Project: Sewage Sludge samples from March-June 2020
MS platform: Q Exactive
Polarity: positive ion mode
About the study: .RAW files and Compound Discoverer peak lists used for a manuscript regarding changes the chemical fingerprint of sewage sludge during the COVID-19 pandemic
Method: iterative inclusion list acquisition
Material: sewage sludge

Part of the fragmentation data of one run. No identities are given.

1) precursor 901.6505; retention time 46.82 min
**strong, 33-100%** 455.313 / 469.328
**medium, 8-33%** 92.011
**weak, 0-8%** 83.907 / 156.049 / 159.070 / 293.830 / 378.956 / 402.873 / 706.887 / 721.566

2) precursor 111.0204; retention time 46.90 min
**strong, 33-100%** 88.005 / 97.010
**medium, 8-33%** 106.015
**weak, 0-8%** 78.995 / 87.005 / 92.013 / 111.021

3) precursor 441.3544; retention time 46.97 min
**strong, 33-100%** 441.354
**medium, 8-33%** 92.012
**weak, 0-8%** 54.033 / 70.085 / 83.048 / 179.928

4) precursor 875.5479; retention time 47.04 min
**strong, 33-100%** 429.210 / 469.328
**medium, 8-33%** 317.085
**weak, 0-8%** 77.022 / 92.008 / 92.013 / 105.031 / 107.854 / 472.442 / 634.943 / 664.593 / 682.044 / 682.557

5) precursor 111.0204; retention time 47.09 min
**strong, 33-100%** 88.005 / 97.010
**medium, 8-33%** 106.015 / 111.021
**weak, 0-8%** 57.936 / 78.995 / 78.999 / 81.005

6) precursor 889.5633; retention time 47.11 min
**strong, 33-100%** 429.209 / 483.345
**medium, 8-33%** 317.084 / 682.052
**weak, 0-8%** 66.093 / 99.087 / 125.896 / 272.125 / 322.012 / 752.623

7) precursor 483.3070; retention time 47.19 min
**strong, 33-100%** 329.172 / 483.307
**medium, 8-33%** 92.010 / 161.056 / 178.865 / 292.141 / 294.743 / 312.842 / 343.186

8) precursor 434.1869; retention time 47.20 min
**strong, 33-100%** 57.071 / 71.086 / 85.102 / 149.023
**medium, 8-33%** 58.074 / 72.090 / 86.105 / 150.027 / 164.930 / 210.918 / 238.912 / 254.906
**weak, 0-8%** 53.984 / 59.966 / 96.073 / 148.955 / 182.940 / 229.020 / 313.795 / 400.122

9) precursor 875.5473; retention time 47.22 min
**strong, 33-100%** 429.210 / 469.328
**medium, 8-33%** 317.084
**weak, 0-8%** 83.010 / 92.011 / 204.960 / 329.174 / 682.078 / 721.540 / 827.212

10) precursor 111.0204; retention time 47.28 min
**strong, 33-100%** 88.005 / 97.010
**medium, 8-33%** 106.015 / 111.021
**weak, 0-8%** 55.891 / 78.995 / 87.005

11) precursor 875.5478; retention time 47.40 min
**strong, 33-100%** 429.210 / 469.328
**medium, 8-33%** 317.084
**weak, 0-8%** 172.841 / 179.865 / 221.238 / 277.995 / 316.253 / 402.701 / 604.823

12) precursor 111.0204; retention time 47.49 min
**strong, 33-100%** 88.005 / 97.010
**medium, 8-33%** 106.015
**weak, 0-8%** 57.936 / 69.071 / 78.995 / 87.005 / 90.948 / 91.108 / 111.020
